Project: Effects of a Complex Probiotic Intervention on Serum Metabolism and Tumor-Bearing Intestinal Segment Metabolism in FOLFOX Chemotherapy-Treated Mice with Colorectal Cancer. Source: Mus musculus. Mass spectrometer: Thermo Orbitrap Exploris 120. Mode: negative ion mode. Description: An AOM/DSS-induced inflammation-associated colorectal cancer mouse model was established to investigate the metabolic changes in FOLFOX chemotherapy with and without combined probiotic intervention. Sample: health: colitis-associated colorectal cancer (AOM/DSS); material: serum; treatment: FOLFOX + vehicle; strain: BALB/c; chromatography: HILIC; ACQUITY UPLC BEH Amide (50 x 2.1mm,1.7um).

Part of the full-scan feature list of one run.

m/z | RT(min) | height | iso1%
302.098 | 2.27 | 4.4e4 | -
130.014 | 2.27 | 4.1e4 | -
171.831 | 2.27 | 3.1e4 | -
171.946 | 2.27 | 3.0e4 | -
249.185 | 2.28 | 6.1e4 | -
190.858 | 2.28 | 6.1e4 | -
175.097 | 2.28 | 4.0e4 | -
325.064 | 2.28 | 3.9e4 | -
167.836 | 2.28 | 3.5e4 | -
146.965 | 2.29 | 2.1e6 | -
95.025 | 2.29 | 9.7e4 | -
393.263 | 2.29 | 6.3e4 | -
210.949 | 2.29 | 5.3e4 | -
871.687 | 2.29 | 5.2e4 | -
357.213 | 2.31 | 2.5e5 | -
167.012 | 2.31 | 8.1e4 | -
271.190 | 2.31 | 7.6e4 | -
183.015 | 2.31 | 2.9e4 | -
217.051 | 2.32 | 4.0e5 | 10
220.064 | 2.32 | 1.4e5 | -
843.655 | 2.32 | 1.2e5 | -
307.154 | 2.32 | 9.4e4 | -
263.164 | 2.32 | 5.9e4 | -
293.092 | 2.32 | 5.7e4 | -
309.169 | 2.32 | 3.3e4 | -
261.006 | 2.33 | 6.3e5 | -
216.980 | 2.33 | 4.2e5 | -
106.041 | 2.33 | 3.6e5 | 5
119.034 | 2.33 | 3.3e5 | -
353.929 | 2.33 | 2.9e5 | -
211.108 | 2.33 | 2.7e5 | -
145.014 | 2.33 | 2.2e5 | -
205.028 | 2.33 | 1.7e5 | -
641.088 | 2.33 | 1.6e5 | -
130.050 | 2.33 | 1.1e5 | -
137.024 | 2.33 | 9.5e4 | -
369.903 | 2.33 | 8.9e4 | -
122.975 | 2.33 | 8.0e4 | -
267.159 | 2.33 | 7.5e4 | -
282.987 | 2.33 | 7.4e4 | -
